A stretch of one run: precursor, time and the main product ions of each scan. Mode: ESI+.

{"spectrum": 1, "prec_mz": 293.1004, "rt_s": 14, "peakList": [[98.977,7.1],[107.019,4.3],[111.021,10.3],[119.019,5.8],[120.027,20.9],[126.027,4.2],[128.024,4.2],[129.032,38.3],[132.027,4.1],[134.024,6.4],[138.037,24.1],[141.032,9.1],[147.032,9.1],[150.037,12.0],[156.037,25.9],[162.037,5.4],[163.045,4.3],[165.043,11.0],[171.043,19.0],[184.051,5.3],[193.056,16.5],[202.061,100.0],[221.034,6.3],[239.045,12.6],[257.056,4.9]]}

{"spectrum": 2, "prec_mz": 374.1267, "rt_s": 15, "peakList": [[129.031,5.3],[138.037,5.0],[148.046,8.4],[150.036,7.8],[156.037,13.6],[162.035,4.6],[163.051,7.0],[165.042,4.4],[171.044,12.8],[185.067,8.4],[192.048,16.5],[193.056,11.6],[194.072,61.4],[195.073,6.2],[201.053,20.8],[202.061,100.0],[205.067,4.3],[221.036,4.9],[223.067,5.6],[239.045,16.3],[257.055,9.2],[283.087,33.3]]}

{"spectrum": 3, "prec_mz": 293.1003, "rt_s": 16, "peakList": [[111.021,6.5],[119.019,5.6],[120.027,17.9],[129.032,27.8],[134.025,5.6],[138.036,22.9],[141.032,8.6],[147.033,6.2],[150.037,8.0],[156.037,27.1],[162.037,6.3],[163.045,4.0],[165.043,10.4],[171.042,18.7],[184.050,7.2],[193.056,15.7],[202.061,100.0],[203.063,4.1],[221.035,6.6],[239.044,9.9],[257.056,4.2]]}

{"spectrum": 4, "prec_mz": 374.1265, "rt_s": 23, "peakList": [[121.067,4.3],[129.031,7.6],[138.037,6.4],[156.038,13.5],[162.037,4.6],[163.046,4.1],[165.041,4.4],[171.043,6.5],[183.040,4.2],[184.050,4.3],[192.049,13.8],[193.056,12.4],[194.073,6.7],[201.054,22.1],[202.061,100.0],[210.058,4.8],[239.045,17.8],[257.053,9.7],[281.055,6.0],[283.087,35.8]]}

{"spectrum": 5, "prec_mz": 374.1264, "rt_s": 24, "peakList": [[129.030,8.7],[138.037,6.6],[150.036,7.2],[156.038,11.1],[162.037,8.7],[165.041,7.6],[171.039,10.4],[192.048,17.2],[193.056,12.9],[194.072,5.9],[201.053,24.7],[202.061,100.0],[204.054,4.6],[221.038,8.2],[239.044,17.3],[257.058,11.3],[283.087,41.1]]}

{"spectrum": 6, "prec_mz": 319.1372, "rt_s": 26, "peakList": [[105.021,1.3],[111.020,1.2],[112.030,2.0],[114.026,1.2],[120.027,4.6],[121.066,1.4],[126.029,1.0],[129.032,2.7],[129.053,1.1],[133.035,0.9],[135.033,1.6],[137.046,1.2],[138.040,1.7],[148.040,1.0],[154.979,0.9],[155.072,1.2],[157.045,18.7],[167.026,1.0],[183.089,1.3],[191.024,1.2],[192.045,1.0],[201.053,1.3],[227.054,1.4],[238.071,0.9],[317.120,6.9],[319.137,100.0]]}

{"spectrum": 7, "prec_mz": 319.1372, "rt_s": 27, "peakList": [[105.022,3.0],[111.019,1.3],[112.029,0.9],[114.026,0.9],[118.030,1.0],[120.027,5.0],[126.027,1.0],[129.030,3.8],[131.004,1.2],[138.036,1.8],[149.013,1.2],[153.032,1.0],[155.031,1.2],[155.069,2.7],[156.031,0.9],[157.046,17.6],[227.052,1.5],[317.122,6.2],[319.137,100.0]]}

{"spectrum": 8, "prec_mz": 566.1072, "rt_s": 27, "peakList": [[221.035,7.9],[239.045,29.7],[257.055,17.8],[257.998,5.1],[300.006,4.7],[318.020,12.5],[384.028,88.8],[385.032,11.3],[386.024,6.1],[402.039,100.0],[403.041,14.7],[403.114,22.9],[404.037,7.5],[404.113,4.1]]}

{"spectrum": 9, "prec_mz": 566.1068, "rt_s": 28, "peakList": [[179.024,4.6],[191.024,5.2],[221.033,9.8],[231.978,4.3],[239.045,42.3],[243.982,4.5],[245.996,5.6],[257.055,20.1],[257.998,4.1],[300.010,5.3],[318.018,14.6],[384.028,94.0],[385.034,14.4],[386.031,5.7],[402.039,100.0],[403.043,13.6],[403.112,23.0],[404.039,8.2],[404.120,4.6]]}

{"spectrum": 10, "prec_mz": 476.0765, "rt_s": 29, "peakList": [[116.988,6.8],[149.014,6.5],[173.015,8.5],[177.009,5.0],[179.026,9.1],[191.025,8.0],[192.025,5.2],[202.063,7.2],[213.973,5.6],[221.034,26.5],[227.986,5.8],[231.981,9.3],[239.044,63.8],[239.985,5.0],[240.050,6.6],[243.981,6.4],[245.996,7.7],[257.056,27.6],[257.996,10.5],[261.990,5.9],[276.008,5.6],[300.006,8.0],[318.018,16.7],[384.028,87.0],[385.034,9.8],[386.019,5.4],[402.039,100.0],[403.037,10.7]]}

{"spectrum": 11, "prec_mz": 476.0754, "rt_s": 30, "peakList": [[143.003,6.8],[149.015,7.0],[158.998,9.5],[161.015,8.6],[173.013,8.8],[177.009,8.3],[179.023,10.6],[191.025,9.4],[197.035,5.4],[202.060,7.7],[213.971,7.4],[221.033,18.6],[227.985,5.1],[231.981,8.4],[239.046,61.5],[243.978,5.1],[245.997,6.6],[257.055,29.6],[257.995,9.0],[261.992,6.0],[300.010,7.4],[318.017,14.2],[384.028,94.9],[385.035,9.4],[386.029,8.6],[402.040,100.0],[403.043,10.5],[404.033,5.7]]}

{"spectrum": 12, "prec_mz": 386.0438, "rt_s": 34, "peakList": [[112.992,4.8],[131.003,29.5],[135.940,6.8],[149.014,33.6],[153.948,8.7],[167.023,17.2],[171.959,9.1],[189.971,12.8],[193.055,4.4],[202.060,16.5],[205.069,100.0],[206.071,4.6],[207.982,4.9],[209.976,6.8],[220.118,11.6],[227.986,20.7],[228.969,4.2],[237.969,5.0],[245.996,22.5],[255.981,13.8],[293.997,7.3],[312.008,52.8],[330.018,10.2]]}

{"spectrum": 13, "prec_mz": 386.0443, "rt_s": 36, "peakList": [[98.976,6.2],[112.991,12.6],[131.003,59.0],[135.937,10.9],[149.013,76.4],[153.949,17.8],[167.024,30.9],[171.960,26.7],[183.960,7.7],[189.970,31.0],[202.062,14.1],[205.069,62.5],[206.073,6.6],[207.979,6.7],[209.975,15.9],[214.040,5.8],[220.121,14.9],[227.986,49.0],[228.971,12.0],[232.052,6.7],[237.973,8.4],[239.046,6.9],[245.995,27.6],[255.981,22.1],[293.997,21.0],[312.008,100.0],[313.007,9.7],[330.019,25.5]]}

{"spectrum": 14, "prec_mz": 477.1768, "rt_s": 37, "peakList": [[146.014,4.6],[161.011,6.0],[164.024,4.2],[179.024,5.8],[182.032,4.0],[200.063,5.1],[218.071,8.3],[236.081,14.7],[239.044,24.3],[242.103,6.3],[245.999,4.6],[257.055,13.3],[258.072,29.8],[276.014,6.5],[276.077,100.0],[277.083,11.7],[294.087,40.4],[295.088,5.1],[318.017,7.0],[384.026,22.8],[385.033,5.6],[402.037,29.6],[403.043,7.6],[459.167,7.0],[477.176,31.5]]}

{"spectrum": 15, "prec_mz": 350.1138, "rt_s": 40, "peakList": [[128.003,11.1],[146.014,26.6],[164.022,12.9],[174.006,5.5],[182.033,15.0],[192.021,6.3],[200.059,6.7],[218.071,18.0],[228.057,5.8],[236.081,11.8],[246.065,8.1],[258.065,17.0],[276.075,100.0],[277.079,12.1],[294.061,4.8],[294.088,29.0],[295.088,5.7]]}

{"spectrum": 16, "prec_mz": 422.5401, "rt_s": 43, "peakList": [[131.004,9.8],[149.014,17.1],[167.024,4.8],[205.071,16.6],[224.095,5.6],[233.042,4.2],[240.076,4.1],[242.063,7.5],[242.101,100.0],[243.101,8.5],[251.073,18.2]]}

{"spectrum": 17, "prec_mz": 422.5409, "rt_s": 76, "peakList": [[112.991,14.2],[131.003,73.1],[140.067,15.1],[149.013,100.0],[167.024,59.8]]}

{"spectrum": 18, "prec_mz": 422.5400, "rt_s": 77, "peakList": [[98.974,13.9],[131.000,54.7],[149.012,100.0],[167.024,49.8],[245.095,14.9],[393.969,14.6]]}

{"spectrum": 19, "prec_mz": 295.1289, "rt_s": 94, "peakList": [[84.046,4.8],[102.055,24.8],[103.054,9.7],[107.050,4.9],[117.058,6.0],[120.081,30.9],[130.065,14.6],[132.081,100.0],[133.084,14.2],[149.060,5.9],[159.104,4.7],[161.110,5.1],[166.089,7.3],[176.076,4.9],[178.085,8.7],[182.061,5.4],[189.105,11.8],[190.105,5.3],[200.074,15.8],[233.094,35.3],[234.095,5.7],[235.106,5.8]]}

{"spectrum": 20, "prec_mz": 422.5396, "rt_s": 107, "peakList": [[58.966,15.0],[131.002,93.0],[149.014,100.0],[161.015,11.0],[167.024,29.8],[351.962,12.8],[393.976,13.5],[413.982,14.8]]}

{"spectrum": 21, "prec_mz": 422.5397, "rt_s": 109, "peakList": [[98.978,14.1],[100.995,14.8],[131.003,77.3],[149.014,100.0],[167.025,47.6],[233.035,17.4],[413.986,16.3]]}

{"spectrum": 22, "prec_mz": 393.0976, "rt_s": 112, "peakList": [[232.066,6.5],[250.073,4.7],[275.074,7.7],[277.054,7.8],[301.051,20.8],[319.061,100.0],[320.064,12.7],[337.073,14.5]]}

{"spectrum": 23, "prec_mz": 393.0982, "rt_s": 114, "peakList": [[232.065,8.5],[250.076,5.7],[275.071,9.2],[277.052,5.2],[301.050,22.7],[319.061,100.0],[320.062,12.3],[337.072,11.3]]}

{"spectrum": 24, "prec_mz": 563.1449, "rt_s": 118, "peakList": [[301.051,18.6],[319.061,100.0],[320.063,13.6],[337.071,15.3],[563.145,15.7]]}

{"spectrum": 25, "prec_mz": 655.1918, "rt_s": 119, "peakList": [[301.051,10.9],[319.061,100.0],[320.064,16.1],[337.071,14.0],[393.098,38.6],[394.099,5.1],[563.145,44.2],[564.148,13.6]]}

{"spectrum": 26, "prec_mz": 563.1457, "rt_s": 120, "peakList": [[275.069,4.3],[301.051,15.5],[319.061,100.0],[320.064,16.1],[337.070,12.1],[563.145,15.1]]}

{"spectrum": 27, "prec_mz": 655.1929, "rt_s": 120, "peakList": [[301.051,12.0],[319.061,100.0],[320.064,13.6],[337.071,13.6],[393.096,32.7],[394.101,7.4],[563.144,45.7],[564.148,15.1]]}

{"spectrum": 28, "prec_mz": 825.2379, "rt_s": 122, "peakList": [[301.052,8.7],[319.062,56.8],[320.065,10.2],[337.071,4.9],[563.146,100.0],[564.148,30.2],[565.150,6.8]]}

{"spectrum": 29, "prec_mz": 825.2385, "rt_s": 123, "peakList": [[301.050,8.5],[319.062,74.3],[320.064,10.1],[337.072,9.2],[563.145,100.0],[564.148,31.7],[565.150,6.7]]}

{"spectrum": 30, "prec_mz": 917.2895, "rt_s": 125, "peakList": [[319.061,17.7],[393.096,15.4],[563.145,100.0],[564.149,30.7],[565.150,5.3]]}

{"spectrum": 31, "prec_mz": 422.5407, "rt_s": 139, "peakList": [[131.003,68.4],[149.014,100.0],[167.026,62.4],[415.977,17.9]]}

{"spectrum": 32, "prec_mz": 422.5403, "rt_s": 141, "peakList": [[131.002,84.3],[149.012,94.2],[167.024,100.0],[251.047,17.7]]}

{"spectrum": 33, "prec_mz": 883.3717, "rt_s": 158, "peakList": [[180.103,16.4],[235.109,17.2],[260.093,6.6],[263.104,4.5],[277.120,9.5],[295.130,100.0],[296.133,16.4]]}

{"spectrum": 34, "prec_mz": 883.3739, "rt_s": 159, "peakList": [[180.103,18.3],[235.109,18.4],[260.093,6.9],[263.104,4.0],[277.119,9.9],[295.130,100.0],[296.133,16.4]]}

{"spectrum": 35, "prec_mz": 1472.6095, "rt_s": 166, "peakList": [[295.130,100.0],[296.133,15.5],[589.250,10.4]]}

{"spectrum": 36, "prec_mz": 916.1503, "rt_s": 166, "peakList": [[180.103,32.5],[235.109,34.5],[236.113,4.7],[260.093,11.0],[263.105,5.6],[277.119,14.1],[295.130,100.0],[296.133,14.2],[351.088,10.3],[610.174,4.9],[622.030,40.1],[623.033,5.2],[627.197,19.0]]}

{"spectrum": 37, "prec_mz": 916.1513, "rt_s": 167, "peakList": [[180.103,34.4],[181.107,4.7],[235.109,37.4],[236.112,4.3],[260.092,12.5],[263.103,4.8],[277.120,13.2],[295.130,100.0],[296.133,15.0],[351.087,10.5],[622.029,35.1],[623.032,5.6],[627.198,16.5]]}

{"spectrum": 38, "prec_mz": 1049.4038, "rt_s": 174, "peakList": [[180.103,13.5],[235.109,10.0],[260.092,4.8],[263.101,4.6],[277.120,7.7],[295.130,100.0],[296.131,19.8],[351.087,5.0],[613.207,10.6],[627.198,71.7],[628.198,25.3],[629.204,6.7]]}

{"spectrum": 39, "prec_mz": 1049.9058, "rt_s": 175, "peakList": [[180.103,11.2],[235.110,10.2],[260.092,4.1],[277.119,8.6],[295.130,100.0],[296.133,13.3],[351.088,6.0],[610.174,6.1],[613.209,10.9],[627.197,79.6],[628.200,22.8],[629.202,6.9]]}

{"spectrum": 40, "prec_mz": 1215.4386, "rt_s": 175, "peakList": [[295.130,18.3],[351.085,14.6],[480.136,14.6],[481.140,4.4],[610.173,9.8],[627.198,100.0],[628.201,32.7],[629.203,9.9]]}

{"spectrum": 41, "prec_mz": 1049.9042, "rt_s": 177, "peakList": [[180.102,6.9],[235.110,13.6],[260.095,5.1],[277.118,9.1],[295.130,100.0],[296.134,16.6],[351.088,8.3],[613.208,8.5],[627.199,78.4],[628.201,24.0],[629.197,5.4]]}

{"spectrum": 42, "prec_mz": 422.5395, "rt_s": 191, "peakList": [[83.063,21.4],[120.082,33.3],[131.002,100.0],[149.015,81.2],[167.023,48.5],[196.063,19.2],[290.056,16.0],[291.072,25.2],[300.136,63.0],[333.086,25.9],[346.144,16.6],[347.144,20.8],[351.084,26.7],[352.097,18.2],[373.143,27.9],[420.177,97.2]]}

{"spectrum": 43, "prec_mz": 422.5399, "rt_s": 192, "peakList": [[83.063,20.9],[116.984,18.2],[120.083,23.7],[131.001,69.0],[149.014,81.1],[167.022,49.1],[200.070,20.5],[248.062,14.0],[250.042,19.1],[300.138,38.1],[331.961,17.1],[346.141,30.6],[351.087,28.8],[373.139,24.8],[420.180,100.0]]}

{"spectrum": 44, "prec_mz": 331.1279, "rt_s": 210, "peakList": [[105.035,7.1],[131.003,5.6],[149.015,5.8],[149.060,36.7],[150.064,4.5],[158.999,4.6],[167.022,8.1],[177.008,8.3],[195.019,6.2],[331.128,100.0]]}

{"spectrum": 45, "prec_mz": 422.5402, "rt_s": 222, "peakList": [[100.992,17.7],[112.992,19.0],[120.079,40.0],[131.002,100.0],[149.014,93.2],[157.066,16.7],[167.025,73.0],[185.058,42.3],[200.091,21.0],[297.988,17.9],[329.952,15.9],[331.960,24.1],[415.975,15.7]]}

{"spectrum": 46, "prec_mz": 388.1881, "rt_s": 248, "peakList": [[111.092,47.5],[112.095,4.8],[120.081,5.4],[130.065,3.7],[137.108,8.5],[178.121,13.7],[181.100,11.4],[182.102,3.0],[196.127,2.9],[205.132,67.3],[206.137,12.2],[209.096,12.7],[328.167,60.3],[329.169,10.8],[388.188,100.0]]}

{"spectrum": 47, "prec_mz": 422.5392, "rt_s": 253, "peakList": [[98.977,12.7],[108.079,11.1],[112.991,15.3],[120.081,39.5],[121.068,11.1],[131.002,69.5],[136.040,13.1],[140.069,15.1],[149.012,82.9],[154.050,23.1],[167.022,64.1],[170.082,100.0],[180.104,20.9],[196.099,10.4],[200.070,19.7],[214.072,18.0],[255.121,22.9],[413.971,14.5]]}

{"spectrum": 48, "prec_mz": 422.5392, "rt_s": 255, "peakList": [[112.993,21.0],[131.003,82.1],[149.013,100.0],[167.024,62.8],[255.122,31.2]]}

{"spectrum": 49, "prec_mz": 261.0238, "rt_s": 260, "peakList": [[98.976,7.0],[100.989,5.3],[103.055,7.8],[112.991,8.0],[123.079,5.6],[130.969,5.0],[131.002,94.7],[131.049,20.1],[149.013,100.0],[150.015,7.9],[166.982,8.2],[167.024,71.2],[184.994,12.8],[185.030,4.6],[189.057,15.8]]}

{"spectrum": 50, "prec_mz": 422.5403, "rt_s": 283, "peakList": [[58.964,14.9],[120.080,21.3],[131.003,82.5],[148.112,18.3],[149.015,100.0],[162.130,26.0],[167.022,43.9],[379.202,33.3]]}

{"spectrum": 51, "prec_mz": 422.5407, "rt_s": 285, "peakList": [[112.992,15.2],[131.001,69.1],[149.013,100.0],[167.024,46.2],[393.965,19.6]]}

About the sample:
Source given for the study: food metagenome
Mass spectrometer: maXis
Preparation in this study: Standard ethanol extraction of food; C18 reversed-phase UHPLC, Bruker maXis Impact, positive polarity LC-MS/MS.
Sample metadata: material: food; extract: ethanol; method: C18 RP-UHPLC, positive polarity, maXis Impact
Data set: GFOP - Food - Plate9 complex
MassIVE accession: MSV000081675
